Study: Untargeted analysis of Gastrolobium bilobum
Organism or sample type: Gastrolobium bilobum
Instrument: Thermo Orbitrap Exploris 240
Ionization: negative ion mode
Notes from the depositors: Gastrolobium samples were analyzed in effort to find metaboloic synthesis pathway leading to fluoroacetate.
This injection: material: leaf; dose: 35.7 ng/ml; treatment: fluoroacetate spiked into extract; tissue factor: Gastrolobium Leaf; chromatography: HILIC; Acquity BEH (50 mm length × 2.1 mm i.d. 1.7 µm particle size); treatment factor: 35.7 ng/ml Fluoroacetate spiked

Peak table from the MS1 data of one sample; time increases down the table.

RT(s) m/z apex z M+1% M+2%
79 215.880 6.2e4 - - -
79 232.764 5.8e4 - - -
79 205.994 4.9e4 - - -
79 243.055 4.7e4 - - -
79 370.099 6.3e5 1 16 -
79 353.109 3.9e5 1 14 -
79 224.005 1.5e5 - - -
79 293.013 1.2e5 - - -
79 339.093 5.4e4 - - -
80 159.030 1.4e5 - - -
80 177.063 8.1e4 - - -
80 427.161 5.9e4 - - -
80 343.046 5.0e4 - - -
80 215.033 2.1e5 - - -
80 343.080 1.6e5 - - -
80 179.056 1.4e5 - - -
80 87.009 7.3e4 - - -
80 421.096 5.3e4 - - -
80 314.109 5.8e5 1 14 -
80 214.996 9.0e4 - - -
80 365.106 9.0e4 - - -
80 149.046 8.0e4 - - -
80 348.859 8.0e4 - - -
80 297.119 4.8e5 1 12 -
80 293.049 2.1e5 - - -
80 189.077 2.0e5 - - -
80 492.136 1.0e5 - - -
80 217.030 7.7e4 - - -
80 195.855 6.0e4 - - -
80 287.090 1.8e5 - - -
80 289.087 6.9e4 - - -
80 475.146 6.2e4 - - -
80 472.167 5.7e4 - - -
80 191.932 5.2e4 - - -
80 401.145 5.2e4 - - -
80 455.177 4.8e4 - - -
80 453.198 1.0e5 - - -
80 159.887 8.7e4 - - -
80 470.188 6.5e4 - - -
80 328.125 1.3e5 - - -
80 439.119 6.7e4 - - -
81 437.122 2.4e5 - - -
81 311.135 1.5e5 - - -
81 515.138 8.3e4 - - -
81 301.106 6.4e4 - - -
81 146.939 5.6e5 - - -
81 442.157 6.1e4 - - -
81 274.890 5.0e4 - - -
81 192.890 4.9e4 - - -
81 366.857 1.1e5 - - -
81 285.909 9.6e4 - - -
81 161.885 5.2e4 - - -
81 255.088 5.0e4 - - -
81 89.024 4.0e5 - - -
81 163.840 5.5e4 - - -
81 227.059 5.6e5 - - -
81 170.833 1.3e5 - - -
81 553.286 6.4e4 - - -
81 321.904 5.9e4 - - -
81 184.890 4.9e4 - - -
81 141.868 1.6e5 - - -
81 143.865 1.1e5 - - -
81 243.899 1.1e5 - - -
81 161.876 6.0e4 - - -
81 225.897 5.9e4 - - -
81 80.002 5.2e4 - - -
81 190.923 4.7e4 - - -
82 248.080 2.7e5 2 38 -
82 497.167 7.5e4 - - -
82 265.877 5.5e4 - - -
82 191.855 5.0e5 - - -
82 199.887 2.3e5 - - -
82 463.089 9.0e4 - - -
82 358.136 7.2e4 - - -
82 341.146 5.2e4 - - -
82 177.903 5.0e4 - - -
82 212.881 4.2e5 - - -
82 268.920 1.7e5 - - -
82 270.915 9.3e4 - - -
82 227.055 7.3e4 - - -
82 162.894 6.9e4 - - -
82 186.905 5.0e4 - - -
82 222.910 2.6e5 - - -
82 271.005 1.9e5 - - -
82 126.881 1.3e5 - - -
82 128.878 8.6e4 - - -
82 154.996 6.4e4 - - -
82 184.993 6.1e4 - - -
82 171.986 6.0e4 - - -
82 197.007 5.8e4 - - -
82 178.920 5.5e4 - - -
82 293.940 5.2e4 - - -
82 273.918 4.8e4 - - -
82 239.900 4.4e5 - - -
82 232.939 3.7e5 - - -
82 224.909 2.9e5 - - -
82 249.929 2.5e5 - - -
82 266.919 2.0e5 - - -
82 116.929 1.3e5 - - -
82 153.900 1.3e5 - - -
